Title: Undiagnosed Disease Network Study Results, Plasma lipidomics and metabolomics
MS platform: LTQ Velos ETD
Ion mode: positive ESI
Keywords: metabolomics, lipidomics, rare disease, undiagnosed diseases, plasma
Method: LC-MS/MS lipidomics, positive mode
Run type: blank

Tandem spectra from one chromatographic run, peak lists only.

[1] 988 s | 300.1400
strong (>30%): 242.0515 282.0331 283.1294
medium (5-30%): 114.0460 123.8643 185.1805 222.1279 226.2830 239.9975 245.1319 258.1400 258.9720 264.3280 291.3467

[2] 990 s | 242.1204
strong (>30%): 182.0469 224.0580
medium (5-30%): 97.1208 98.9896 149.9185 166.1634 169.0263 170.0463 182.9927 184.1180 186.1725 196.1529 200.0934 225.1609

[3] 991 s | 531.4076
strong (>30%): 273.1678 345.1651 513.3718
medium (5-30%): 111.0367 291.1249
weak (<5%): 167.0757 185.1248 512.5188

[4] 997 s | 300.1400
strong (>30%): 240.1687 282.2083 283.1345
medium (5-30%): 112.9678 123.0361 169.1005 175.1112 184.0096 195.1098 207.2610 209.0320 226.1241 264.1958 265.2857

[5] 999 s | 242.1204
strong (>30%): 182.1242 183.1097 224.1456
medium (5-30%): 98.0198 106.0339 136.0900 138.9299 153.1377 169.1322 184.0827 196.1930 200.2531 214.1836 225.0995

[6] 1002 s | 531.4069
strong (>30%): 273.1094 345.1298 513.2845
medium (5-30%): 111.0509 291.1252 531.4045
weak (<5%): 167.0364 185.1945 363.1492 443.2174 471.2520 473.1935 512.0404

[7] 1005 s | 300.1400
strong (>30%): 264.0717 282.3070 283.1446
medium (5-30%): 123.0932 157.1703 166.9489 198.9554 200.8435 214.8749 236.0851 240.0733 243.1199 264.9272 272.1400

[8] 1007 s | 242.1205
strong (>30%): 182.0475 224.0350 225.1106
medium (5-30%): 81.0628 98.0321 110.0921 123.1594 154.0907 170.1531 184.1095 188.0807 196.0314 197.0477 223.1457

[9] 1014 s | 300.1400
strong (>30%): 240.0022 265.2154 282.1712 283.1785
medium (5-30%): 97.9946 110.0320 201.0693 226.2323 230.1757 254.1917 256.1016 258.0965 259.1506 266.1167

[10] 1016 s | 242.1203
strong (>30%): 182.1585 224.0984
medium (5-30%): 81.0531 122.0425 128.0621 142.1104 154.1485 169.0621 179.2202 200.0680 205.1588 214.2612 225.1011 227.1526

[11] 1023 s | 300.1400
strong (>30%): 282.2743 283.1994
medium (5-30%): 72.0954 152.1417 215.0722 223.2602 240.0991 241.1170 242.1235 245.0812 259.1174 261.9838 264.2496 272.1171

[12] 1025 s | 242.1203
strong (>30%): 182.1686 224.0547 225.1936
medium (5-30%): 81.0518 129.0883 154.1724 169.0395 196.1414 197.1761 199.1834 199.9702 206.2380 214.2639 239.0184

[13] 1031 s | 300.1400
strong (>30%): 168.0316 254.2617 282.1851 283.1185
medium (5-30%): 126.0513 150.0685 157.1975 200.2371 238.7294 240.1642 241.1433 251.1712 258.1443 265.3244

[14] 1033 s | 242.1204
strong (>30%): 181.8923 224.0417 225.1198
medium (5-30%): 112.9732 138.9350 142.0319 167.9201 182.9232 194.0616 196.9890 198.0804 200.1231 206.9624 227.1708

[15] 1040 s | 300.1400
strong (>30%): 282.1787 283.1441
medium (5-30%): 82.0559 152.0413 201.8638 223.0686 224.9878 239.8296 241.2482 259.8555 265.0334 283.8167
weak (<5%): 167.9956 169.1169

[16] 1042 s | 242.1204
strong (>30%): 182.1445 196.1865 224.2328 225.1888
medium (5-30%): 80.9678 121.0243 127.9853 146.9186 168.0512 168.9825 183.0174 198.1270 200.0452 213.8981

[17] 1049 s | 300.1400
strong (>30%): 282.2747 283.1703
medium (5-30%): 106.1289 158.9598 189.1642 205.1892 226.1677 230.2468 241.0565 242.3029 253.1124 254.1907 259.9061 265.2860

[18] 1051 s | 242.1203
strong (>30%): 80.8868 181.9462 196.0867 199.1680 206.0934 224.0279 225.0699
medium (5-30%): 138.1353 183.1102 184.1263 200.1684 207.1112 208.1024 214.8863

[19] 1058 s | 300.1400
strong (>30%): 240.1612 282.1206 283.2052
medium (5-30%): 113.8521 179.0262 207.9421 212.2321 212.9449 225.1735 238.0839 239.1010 254.2039 264.0789 264.9564

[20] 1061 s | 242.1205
strong (>30%): 182.0905 200.1492 224.0110 225.0057
medium (5-30%): 80.9771 108.9890 112.9612 164.1132 170.0641 178.0943 182.9725 206.2034 207.0465 214.0927

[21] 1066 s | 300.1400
strong (>30%): 240.0888 282.1322 283.1535
medium (5-30%): 156.0266 214.7889 228.0888 238.1939 241.1299 277.0258 292.0833
weak (<5%): 188.2050 254.2932 258.1044 270.1266

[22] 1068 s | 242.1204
strong (>30%): 182.0975 224.1754
medium (5-30%): 95.0230 98.1053 140.1004 155.0835 180.9844 185.0398 196.0408 200.2495 201.1870 207.2146 214.2452 225.1756

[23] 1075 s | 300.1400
strong (>30%): 241.0256 282.1490 283.2020
medium (5-30%): 99.0949 137.1046 155.8615 168.0100 176.0887 195.1793 212.1363 239.1132 240.2024 241.9714 265.1837

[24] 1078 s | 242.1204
strong (>30%): 181.9921 224.2343 225.2325
medium (5-30%): 123.9803 167.1011 168.1793 183.0366 196.2113 197.1168 199.9574 201.2198 206.1328 207.1643 213.0676

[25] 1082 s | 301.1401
strong (>30%): 240.1053
medium (5-30%): 161.0559 173.1017 175.0997 193.1643 213.2501 227.1918 241.0202 243.0819 245.0586 265.8581 273.1978 283.0952 284.0844

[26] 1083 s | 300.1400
strong (>30%): 239.9957 241.0143 282.2862 283.1575
medium (5-30%): 94.9685 151.8777 159.0980 167.9303 172.1181 175.0153 214.9637 237.1021 254.2318 258.1712

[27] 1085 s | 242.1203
strong (>30%): 182.2275 224.0508 225.1414
medium (5-30%): 121.0853 123.0978 153.0874 157.0210 165.8721 168.1540 178.0475 196.1488 200.1080 201.0398 223.1494

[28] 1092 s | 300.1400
strong (>30%): 282.2582 283.1867
medium (5-30%): 105.9510 149.9364 152.9931 194.1630 200.2361 211.0459 237.1049 239.8444 243.1405 254.1793 265.1332 267.3075

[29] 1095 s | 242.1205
strong (>30%): 182.0929 224.1411 225.2341
medium (5-30%): 81.0487 110.9902 183.2348 185.1558 196.1721 200.1335 214.2611 223.0919
weak (<5%): 92.9858 123.1438 180.8656

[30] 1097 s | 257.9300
strong (>30%): 240.1318 241.1319
medium (5-30%): 128.9580 172.1902 198.2164 205.1671 212.2319 213.0873 215.1654 216.1925 223.2106 239.1750
weak (<5%): 136.9413 187.9228

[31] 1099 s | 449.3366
strong (>30%): 123.0798 137.0978 160.0191 319.8807 328.8332 337.2319 391.8964
medium (5-30%): 107.9676 154.1644 193.1704 309.3674 411.8091

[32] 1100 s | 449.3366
strong (>30%): 389.1989 431.3375
medium (5-30%): 225.2280 333.3261 347.2592 349.1846 361.3087 371.2115 385.3442 390.1658 391.2171 403.4617 413.2153 432.3497

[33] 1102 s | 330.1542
strong (>30%): 207.0581 313.1624
medium (5-30%): 186.0625 244.8315 254.1964 258.2003 268.2734 269.2848 270.0731 271.0012 272.1433 287.0084 295.1464 312.2058

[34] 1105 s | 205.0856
strong (>30%): 205.0859
medium (5-30%): 104.0698 105.0737 105.1271 149.1317
weak (<5%): 90.9004

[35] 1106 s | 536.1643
strong (>30%): 149.0449 281.0513 299.0618 415.0371
medium (5-30%): 147.0658 167.0556 221.0846 223.0639 326.9660 341.0179 344.9767 359.0289
weak (<5%): 225.0430 239.0953

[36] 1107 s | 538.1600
strong (>30%): 149.0448 281.0512 282.0515 283.0484 299.0616 301.0592 417.0348
medium (5-30%): 147.0656 151.0416 221.0844 300.0619 328.9636 343.0157 346.9740

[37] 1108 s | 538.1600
strong (>30%): 505.0551 520.9921
medium (5-30%): 281.0274 283.0107
weak (<5%): 282.0267 298.9285 300.9758 504.1706

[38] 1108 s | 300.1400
strong (>30%): 283.2130
medium (5-30%): 101.0170 107.0820 157.1810 168.1306 170.1410 174.0360 194.1335 215.0536 224.0951 240.2479 245.0797 246.8002 256.2131

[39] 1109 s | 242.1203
strong (>30%): 182.0258 196.1207 214.1837 224.1640 225.1012
medium (5-30%): 81.0527 95.0218 108.1009 169.1013 184.1583 200.0951 212.2274 213.1010 242.1222

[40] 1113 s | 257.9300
strong (>30%): 240.1028 241.1427
medium (5-30%): 128.9806 140.8950 171.0488 173.0498 197.0820 199.0355 209.0953 215.2189 216.1564 223.2011 226.0026 239.0350

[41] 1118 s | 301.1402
strong (>30%): 240.1951
medium (5-30%): 171.0113 241.1213 245.0502 284.1991
weak (<5%): 139.0765 154.1246 183.0605 187.1164 213.1859 242.1877 255.2231 257.0690 258.0488

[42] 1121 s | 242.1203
strong (>30%): 182.1254 225.2554
medium (5-30%): 81.0007 96.9981 141.0858 142.0467 154.1755 168.1967 169.1873 173.8041 196.2075 198.0926 198.9822 206.2412

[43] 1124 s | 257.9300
strong (>30%): 215.0812 240.2984 241.1511
medium (5-30%): 113.0084 157.8862 181.1247 184.9615 188.9677 197.1531 198.1385 199.0616 202.1325 212.2115 239.2871

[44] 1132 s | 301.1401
strong (>30%): 283.3264
medium (5-30%): 141.0059 158.8679 175.0260 180.0719 189.1468 213.2463 217.1185 240.9641 245.0637 255.2077 256.2547 266.1958 284.2975

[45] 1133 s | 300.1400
strong (>30%): 170.1581 225.1881 254.2765 282.1350 283.1443
medium (5-30%): 80.9846 114.0348 182.2090 198.9825 205.1720 223.2062 240.0938 264.1482 284.0798

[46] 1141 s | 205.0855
strong (>30%): 205.0856
medium (5-30%): 149.1331 163.1128

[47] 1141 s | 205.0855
strong (>30%): 148.9461
medium (5-30%): 105.0764 147.0086 163.1504 187.1216
weak (<5%): 135.1106 145.0973 163.9715 177.1826 188.1697 201.9915

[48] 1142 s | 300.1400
strong (>30%): 240.2129 254.1583 282.0926 283.0987
medium (5-30%): 95.0281 165.8094 168.0464 169.9420 174.1959 183.0977 242.2762 258.1771 259.0660 265.1106

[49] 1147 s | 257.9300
strong (>30%): 241.1461
medium (5-30%): 108.9606 137.9834 181.8051 183.1879 195.1837 197.2398 198.0480 200.0103 212.2686 213.0832 222.0354 230.2411 239.1858

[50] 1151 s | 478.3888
strong (>30%): 460.2943 461.2489
medium (5-30%): 297.1512 343.1303 347.2294 349.1076 357.0206 391.1768 392.9749 405.3062 418.2906 419.2607 421.2923 469.5538

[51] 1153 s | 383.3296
strong (>30%): 323.2194 327.1992 365.2467
medium (5-30%): 122.9786 137.1103 163.1269 247.2393 253.1244 295.2766 301.1361 324.1472 325.1606 337.3012 366.2017

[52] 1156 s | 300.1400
strong (>30%): 265.1850 282.0656 283.1100
medium (5-30%): 89.1105 99.0187 165.1586 168.0756 181.0162 212.1082 214.9448 225.1308 239.8845 240.8923 253.7905

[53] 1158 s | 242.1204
strong (>30%): 181.9473 224.1372 225.1548
medium (5-30%): 137.1533 142.0932 155.0080 164.1446 183.0144 184.1025 197.1053 198.0440 199.9874 201.1697 207.1324

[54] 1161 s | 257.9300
strong (>30%): 240.2469 241.2029
medium (5-30%): 95.0845 151.1072 157.1153 158.1327 167.9870 184.1113 197.1874 198.2425 199.1254 215.1361 216.7868 225.2254

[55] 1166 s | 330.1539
strong (>30%): 330.1553
medium (5-30%): 145.1042 186.0580
weak (<5%): 124.0867 165.1129 207.1239 258.0970 268.2645

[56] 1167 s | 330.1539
strong (>30%): 207.0483 313.1140
medium (5-30%): 184.0978 186.0869 244.9353 250.8913 256.1427 267.2545 269.3295 270.2372 271.2107 272.2078 295.1867 312.0430

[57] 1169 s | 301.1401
strong (>30%): 240.2306 301.1377
medium (5-30%): 205.0670 241.2867 245.1946 273.1874 283.0777
weak (<5%): 133.8767 154.9223 159.0920 200.9048 225.0969 243.1764

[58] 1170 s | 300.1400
strong (>30%): 241.1554 265.9182 282.2661 283.1607
medium (5-30%): 113.8919 115.0162 128.0521 137.0363 190.1805 211.0366 214.0448 227.2678 240.2021 273.2316

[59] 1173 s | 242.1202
strong (>30%): 169.0854 182.0417 224.1148 225.1389
medium (5-30%): 97.0783 109.0413 148.1654 164.1151 183.0043 184.9615 200.0767 206.1724 213.1745 214.1109

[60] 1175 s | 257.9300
strong (>30%): 240.1328 241.1916
medium (5-30%): 138.0855 171.1734 196.0914 197.1335 198.1413 199.0004 200.2197 213.2195 216.0403 224.0312 239.1743 242.1373

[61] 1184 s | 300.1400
strong (>30%): 283.0713
medium (5-30%): 106.0477 128.0034 170.8817 212.1763 225.0871 226.1294 236.9873 240.2710 241.9611 257.9688 259.2037 266.2528 281.9253

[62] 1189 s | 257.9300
strong (>30%): 199.2501 239.2070 240.1390 241.1520
medium (5-30%): 111.0851 139.0154 165.1521 186.0178 198.1734 212.2359 213.2001 215.0382 216.1767 230.0240

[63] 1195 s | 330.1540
strong (>30%): 330.1555
medium (5-30%): 145.1043 186.0581
weak (<5%): 124.0867 165.1133 207.1239 258.0977 268.2628

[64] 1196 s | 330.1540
strong (>30%): 207.0211 313.1265
medium (5-30%): 145.0153 169.0633 186.1167 205.9760 244.9257 258.1445 268.2845 269.2762 271.1123 272.0538 288.0644 312.1588

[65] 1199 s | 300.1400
strong (>30%): 240.0486 282.3312 283.1272
medium (5-30%): 119.0578 156.0548 164.9452 175.0751 179.0852 182.1786 194.0501 204.0759 249.1198 254.2487 265.1706

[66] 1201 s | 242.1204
strong (>30%): 182.1151 224.1446 225.1742
medium (5-30%): 81.0802 98.0114 106.0606 109.1474 111.1111 123.9654 142.1805 154.1048 183.1469 199.9709 223.1626

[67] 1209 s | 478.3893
strong (>30%): 460.2423 461.1842
medium (5-30%): 297.1465 343.0956 347.1140 349.1923 357.0757 391.2532 392.8604 393.8401 405.3118 418.2369 419.3173 420.4239

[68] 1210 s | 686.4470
strong (>30%): 668.5781 669.4542
medium (5-30%): 523.4744 571.4619 600.9587 601.8793 656.4957 657.2927 667.5278

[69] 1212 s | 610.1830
strong (>30%): 221.0844 355.0699
medium (5-30%): 149.0449 239.0951 266.9990 281.0513 285.0098 299.0617 400.9845 415.0369
weak (<5%): 147.0657 326.9658 344.9767 418.9950

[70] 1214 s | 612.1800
strong (>30%): 221.0842 355.0698 356.0703 357.0674
medium (5-30%): 149.0448 223.0807 239.0948 281.0510 283.0481 285.0096 287.0065 299.0616 402.9817 417.0345

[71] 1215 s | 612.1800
strong (>30%): 355.0526 356.0540 357.0470
medium (5-30%): 579.1556
weak (<5%): 221.1022 281.1095 283.0657 371.0484 372.1510 373.1475 595.0399

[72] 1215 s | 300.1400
strong (>30%): 265.2058 282.2494 283.2426
medium (5-30%): 123.1371 137.1591 200.1054 225.0770 226.1972 240.1099 242.2284 254.1967 258.1480 266.1014 273.2238

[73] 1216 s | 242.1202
strong (>30%): 181.9751 224.1362
medium (5-30%): 111.0773 112.0743 127.0160 183.0076 184.0937 196.1027 197.1075 200.0237 205.2422 206.1014 222.8309 225.0807

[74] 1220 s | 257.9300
strong (>30%): 197.2435 240.1329 241.1943
medium (5-30%): 124.9667 138.1813 182.9485 198.0650 198.9189 213.0779 215.1630 224.1309 225.1184 230.2075 239.0474

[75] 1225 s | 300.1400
strong (>30%): 240.1421 283.0775
medium (5-30%): 127.9884 175.0680 193.1854 204.1131 235.9441 245.1741 254.2581 258.2273 259.0280 272.2332 281.1025 282.1578

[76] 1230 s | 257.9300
strong (>30%): 239.2590 241.1378
medium (5-30%): 129.0392 132.9079 152.0740 190.0838 197.0005 199.0807 201.1563 213.2643 214.8139 216.2667 221.9851 230.1984

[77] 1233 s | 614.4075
strong (>30%): 596.2427 597.3314
medium (5-30%): 357.0649 415.2126 529.0073 530.0471 556.2948 572.3104 578.7070 579.3954 584.3625

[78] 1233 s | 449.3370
strong (>30%): 97.1005 109.1011 121.1017 123.0805 123.1163 132.0403 132.9049 137.1324 223.9276 224.9390 272.8948 328.8349 431.3141 432.1551

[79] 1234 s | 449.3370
strong (>30%): 431.2790
medium (5-30%): 123.0842 349.2737 361.2729 363.7824 375.3426 386.8513 389.2905 391.2196 403.1624 405.2192 413.3604 432.2635 440.2057

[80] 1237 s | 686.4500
strong (>30%): 667.8754 668.5599 669.4667
medium (5-30%): 431.1213 441.3472 523.4022 601.1780

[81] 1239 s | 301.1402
strong (>30%): 240.2193
medium (5-30%): 136.8974 139.0424 163.1217 169.1160 177.1150 187.1224 205.2143 233.1139 245.0849 265.1629 278.2238 283.1775 284.2605

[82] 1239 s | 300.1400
strong (>30%): 243.1097 283.1823
medium (5-30%): 110.0825 159.9911 171.1848 179.1192 194.2487 199.0279 212.2077 213.0841 238.1761 245.1818 255.2549 257.9570

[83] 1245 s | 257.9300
strong (>30%): 239.1905 240.1447 241.0729
medium (5-30%): 128.1389 138.0631 170.0783 197.2143 197.9541 198.9930 201.1497 211.2192 214.9344 222.0688 223.2189

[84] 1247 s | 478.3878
strong (>30%): 349.1265 460.2526 461.2564
medium (5-30%): 297.2857 343.1541 347.3443 357.0853 358.1129 391.2010 393.9415 404.3771 418.3763 419.2154 442.3344

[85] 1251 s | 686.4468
strong (>30%): 668.5299 669.4128
medium (5-30%): 523.4094 626.4572 628.4554 656.5081 667.7492

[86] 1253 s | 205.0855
strong (>30%): 205.0858
medium (5-30%): 104.0703 105.0740 106.0634 113.1367 124.8776 131.9740 155.9530

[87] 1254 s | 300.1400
strong (>30%): 282.2400 283.2263
medium (5-30%): 109.1299 169.1123 175.0872 223.2549 238.1422 254.1590 256.1392 265.0345
weak (<5%): 105.0436 144.0691 167.9337 225.2088

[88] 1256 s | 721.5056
strong (>30%): 636.1326 661.4045 685.4960 702.5867 703.4847 704.5193
medium (5-30%): 455.0726 585.0269 589.6392 647.4586 660.6159 662.5070 663.4079 675.3115

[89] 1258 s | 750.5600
strong (>30%): 663.4724 750.5510
medium (5-30%): 607.1881 662.7717 665.3381 686.7032 687.5997 690.6755 691.6649 692.4350 715.4907 731.7241 732.6039 733.5608

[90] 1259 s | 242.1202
strong (>30%): 182.0234 224.2220 225.2562
medium (5-30%): 81.0567 120.9900 153.0221 164.1846 169.0969 183.1094 184.1379 200.1426 206.1986 207.2260 223.1783

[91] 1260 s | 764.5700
strong (>30%): 102.1275
